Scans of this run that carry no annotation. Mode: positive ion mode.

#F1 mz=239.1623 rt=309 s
mass_to_charge: [65.0751,91.0498,97.9957,129.9470,131.0224,145.1326,156.0811,156.8180,157.0374,158.1293,162.1010,163.0755,168.0773,171.1039,172.0773,182.0881,184.1150,207.0683,223.1265]
height: [0.20,0.24,0.24,0.24,0.09,0.22,0.22,0.13,0.23,0.05,0.27,0.28,0.18,1.00,0.25,0.18,0.22,0.22,0.28]

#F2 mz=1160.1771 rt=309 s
mass_to_charge: [83.0626,153.9376,232.9058,239.1604,240.1606,241.0730,241.1701,242.1726,244.1279,257.1789,313.1826,406.8046,541.4091,606.7501,681.2202,817.7095,843.6609,854.0169,860.6090,868.8676,871.6801,877.6548,897.8235,938.6956,943.9895,944.9969,946.0032,1016.5079]
height: [0.13,0.10,0.15,1.00,0.19,0.10,0.08,0.10,0.11,0.12,0.09,0.09,0.06,0.09,0.07,0.08,0.07,0.08,0.09,0.08,0.10,0.09,0.12,0.09,0.17,0.08,0.10,0.08]

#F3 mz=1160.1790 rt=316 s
mass_to_charge: [97.8816,164.9697,170.0210,196.2164,211.0717,238.1600,239.0054,239.1612,240.7533,243.1213,278.2090,508.3000,551.0856,594.7743,642.7607,675.7307,703.9481,753.9331,768.6839,821.0948,826.0471,838.6704,843.8759,862.6900,889.1146,901.8786,944.0034,945.9860]
height: [0.31,0.22,0.22,0.30,0.21,0.22,0.30,1.00,0.23,0.22,0.24,0.22,0.22,0.31,0.22,0.25,0.26,0.24,0.27,0.28,0.22,0.29,0.30,0.21,0.22,0.21,0.45,0.42]

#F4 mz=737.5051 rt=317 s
mass_to_charge: [162.0631,170.8083,205.1198,239.0854,262.9277,284.9656,285.8398,304.8454,344.7986,346.8047,402.2534,410.3051,411.1925,419.2268,425.1896,447.9147,472.8529,488.7824,497.7827,500.7847,521.2649,546.3904,558.1541,634.6570,637.6742,663.3087,725.2353,737.5008]
height: [0.18,0.16,0.23,0.16,0.21,0.21,0.14,0.14,0.12,0.21,0.13,0.14,0.14,0.22,0.17,0.14,0.16,0.21,0.25,0.17,0.16,0.25,0.13,0.14,0.15,0.14,0.18,1.00]

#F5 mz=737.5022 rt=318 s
mass_to_charge: [107.9647,138.8926,171.8686,278.2089,280.8944,305.9688,320.1424,328.8837,329.0281,337.2088,340.1575,365.8212,418.8681,420.0870,452.8015,482.8729,484.7905,503.9117,514.9357,531.7827,553.2227,566.7686,570.2139,633.1785,645.6400,646.5101,728.9167,737.4988]
height: [0.08,0.08,0.09,0.07,0.10,0.09,0.09,0.08,0.08,0.07,0.07,0.07,0.12,0.06,0.10,0.12,0.08,0.09,0.09,0.08,0.10,0.07,0.08,0.07,0.08,0.07,0.08,1.00]

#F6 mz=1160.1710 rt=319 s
mass_to_charge: [112.0437,134.9982,146.8185,186.9140,226.9545,238.1414,238.8515,239.1639,240.1082,240.1575,241.0546,409.7085,410.9987,493.2589,573.5266,716.6203,717.9210,744.8771,753.7524,768.7442,804.0227,817.8524,915.6799,943.9816,944.9879,981.7938,997.6357,1011.5079]
height: [0.48,0.53,0.47,0.49,0.33,0.48,0.28,1.00,0.46,0.33,0.55,0.46,0.32,0.32,0.48,0.34,0.37,0.28,0.38,0.34,0.29,0.36,0.35,0.44,0.38,0.39,0.64,0.35]

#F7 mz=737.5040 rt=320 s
mass_to_charge: [159.8963,198.1307,226.9034,380.7409,395.7846,403.2159,410.8494,411.8586,431.8807,445.4746,464.7810,464.8925,483.7086,490.7512,504.7475,505.5303,566.1053,568.4898,574.8000,602.1067,612.4805,638.4934,654.7346,657.5846,662.7036,681.8441,695.1983,737.5023]
height: [0.06,0.08,0.06,0.06,0.08,0.08,0.05,0.08,0.06,0.06,0.07,0.07,0.06,0.07,0.09,0.06,0.07,0.08,0.06,0.06,0.06,0.06,0.05,0.07,0.09,0.06,0.07,1.00]

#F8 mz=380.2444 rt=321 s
mass_to_charge: [97.0974,121.0321,149.1404,152.0322,153.0573,158.9263,159.0593,196.9725,201.9225,202.1007,224.1357,227.1374,228.8384,237.9295,238.1169,244.1312,252.0468,285.1805,295.1925,312.3028,330.8429,347.1271]
height: [0.84,0.86,0.80,0.82,0.55,0.36,1.00,0.79,0.59,0.50,0.80,0.98,0.52,0.39,0.62,0.70,0.66,0.43,0.64,0.75,0.39,0.77]

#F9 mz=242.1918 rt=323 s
mass_to_charge: [64.9901,65.8885,97.9898,105.0969,127.0479,145.9130,156.0762,157.8267,169.9041,170.0899,171.0980,171.8346,171.9051,172.1059,173.9807,178.0658,183.0968,184.1148,194.0725,194.1058,203.1018,224.1267,228.9709,242.1890]
height: [0.35,0.23,0.31,0.22,0.35,0.23,0.35,0.31,0.17,0.44,1.00,0.51,0.23,0.62,0.23,0.29,0.23,0.70,0.31,0.27,0.49,0.20,0.07,0.96]

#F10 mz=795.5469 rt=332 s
mass_to_charge: [107.9584,133.9849,135.0167,148.0680,212.9786,217.0764,245.0184,256.1587,269.0399,276.8825,325.2050,335.1396,346.9269,375.1381,385.6814,408.8347,452.8778,506.8693,528.3275,619.7330,629.6575,647.4366,670.6952,696.1539,750.1720,772.8610,788.3537,795.5393]
height: [0.11,0.10,0.13,0.11,0.11,0.12,0.09,0.11,0.11,0.11,0.12,0.12,0.16,0.10,0.10,0.11,0.12,0.10,0.14,0.11,0.11,0.09,0.10,0.13,0.14,0.11,0.09,1.00]

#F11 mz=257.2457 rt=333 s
mass_to_charge: [53.0390,78.0663,124.9923,130.9997,147.0790,156.0794,157.0758,158.0944,160.9148,162.0074,165.0719,165.1512,168.0826,169.0620,170.0821,170.0988,171.1005,172.1063,172.9348,173.1018,174.8772,183.7788,184.1203,185.1142,189.0945,197.1151,204.1431,245.1212]
height: [0.19,0.19,0.12,0.13,0.13,0.44,0.18,0.17,0.19,0.15,0.24,0.16,0.10,0.07,0.19,0.42,1.00,0.25,0.11,0.19,0.08,0.14,0.34,0.18,0.16,0.18,0.08,0.13]

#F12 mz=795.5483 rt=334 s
mass_to_charge: [109.0450,150.9740,226.9515,233.9248,295.1960,372.8595,373.1786,486.3170,504.8327,513.1669,514.1774,519.7528,527.2440,530.8102,585.9437,619.2627,628.6843,641.7166,667.3954,676.6312,696.9526,705.0469,710.0766,722.4026,750.6030,780.6163,790.3560,795.5390]
height: [0.16,0.23,0.19,0.19,0.24,0.26,0.15,0.17,0.25,0.18,0.18,0.24,0.20,0.19,0.15,0.16,0.21,0.15,0.21,0.24,0.24,0.22,0.18,0.17,0.16,0.20,0.21,1.00]

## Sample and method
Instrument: maXis
This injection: dose: 10 µM; run type: standard; extract: methanol
Project: NIH Pharmacologically Active Library
